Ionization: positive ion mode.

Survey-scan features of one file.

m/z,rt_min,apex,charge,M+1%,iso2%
112.519,12.68,2.8e1,-,-,-
469.378,12.69,1.9e1,-,-,-
143.959,12.70,3.2e1,-,-,-
100.010,12.73,1.6e1,-,-,-
546.321,12.74,5.9e1,1,34,-
468.380,12.74,4.9e1,-,-,-
113.965,12.74,3.3e1,-,-,-
424.350,12.74,3.4e1,-,-,-
158.001,12.74,2.0e1,-,-,-
473.338,12.75,5.4e1,-,-,-
184.982,12.76,4.5e1,-,-,-
110.018,12.76,2.6e1,-,-,-
438.372,12.76,2.0e1,-,-,-
100.014,12.76,1.6e1,-,-,-
622.357,12.77,4.6e1,-,-,-
588.361,12.78,6.5e1,1,27,-
423.308,12.78,1.8e1,-,-,-
424.358,12.79,3.9e1,-,-,-
303.693,12.79,3.2e1,-,-,-
407.331,12.79,2.9e1,-,-,-
430.318,12.79,2.5e1,-,-,-
451.358,12.80,2.0e1,-,-,-
117.959,12.81,1.6e1,-,-,-
158.962,12.82,3.6e1,-,-,-
139.988,12.84,7.1e1,-,-,-
141.962,12.85,3.5e1,-,-,-
110.016,12.85,3.4e1,-,-,-
115.966,12.85,2.6e1,-,-,-
512.409,12.85,2.6e1,-,-,-
182.961,12.85,2.2e1,-,-,-
408.358,12.85,4.2e1,-,-,-
154.969,12.85,1.8e1,-,-,-
430.327,12.85,1.7e1,-,-,-
473.340,12.86,2.6e1,-,-,-
112.516,12.86,2.5e1,-,-,-
385.287,12.87,5.3e1,-,-,-
489.254,12.87,4.4e1,-,-,-
110.019,12.87,2.8e1,-,-,-
143.962,12.89,4.8e1,-,-,-
424.355,12.90,3.2e1,-,-,-
492.279,12.90,1.9e1,-,-,-
113.015,12.91,2.6e1,-,-,-
223.992,12.91,1.8e1,-,-,-
489.267,12.92,4.5e1,-,-,-
182.968,12.93,2.4e1,-,-,-
567.198,12.93,2.1e1,-,-,-
302.981,12.94,2.4e1,-,-,-
408.351,12.95,3.9e1,-,-,-
366.372,12.95,2.8e1,-,-,-
115.962,12.95,2.2e1,-,-,-
562.189,12.95,1.9e1,-,-,-
491.269,12.96,8.2e1,-,-,-
531.259,12.96,5.8e1,1,28,-
563.202,12.96,3.5e1,1,46,-
394.353,12.96,2.0e1,-,-,-
565.205,12.96,5.0e1,1,39,-
408.366,12.96,4.0e1,-,-,-
154.971,12.96,1.7e1,-,-,-
128.952,12.96,1.6e1,-,-,-
531.267,12.97,5.3e1,-,-,-
141.986,12.97,3.0e1,-,-,-
1017.553,12.97,2.5e1,-,-,-
363.311,12.98,3.7e1,-,-,-
364.329,12.98,2.2e1,-,-,-
766.524,12.98,1.6e1,-,-,-
812.435,12.99,2.4e1,-,-,-
473.267,13.00,6.6e1,-,-,-
101.073,13.01,2.1e1,-,-,-
926.418,13.01,4.9e1,-,-,-
900.448,13.01,4.4e1,-,-,-
719.349,13.01,4.1e1,2,100,-
869.437,13.01,1.8e1,-,-,-
927.415,13.02,4.9e1,-,-,-
855.495,13.02,4.1e1,1,45,-
273.079,13.02,3.7e1,-,-,-
929.417,13.02,3.4e1,-,-,-
911.465,13.02,2.5e1,-,-,-
695.453,13.02,1.9e1,-,-,-
667.393,13.02,1.8e1,-,-,-
905.544,13.02,1.8e1,-,-,-
912.453,13.02,1.6e1,-,-,-
271.084,13.03,6.4e1,-,-,-
533.401,13.03,4.9e1,-,-,-
184.987,13.03,4.9e1,-,-,-
408.358,13.03,3.0e1,-,-,-
930.440,13.03,2.2e1,-,-,-
319.277,13.03,2.0e1,-,-,-
720.848,13.03,2.0e1,-,-,-
1031.358,13.03,2.0e1,-,-,-
1338.723,13.03,1.6e1,-,-,-
303.686,13.04,4.8e1,-,-,-
622.364,13.04,4.5e1,1,52,-
143.957,13.04,3.2e1,-,-,-
918.555,13.04,2.5e1,-,-,-
633.389,13.04,1.6e1,-,-,-
271.080,13.05,6.6e1,-,-,-
271.188,13.05,4.5e1,-,-,-
407.336,13.05,1.8e1,-,-,-
497.306,13.05,1.8e1,-,-,-
876.524,13.05,1.8e1,-,-,-
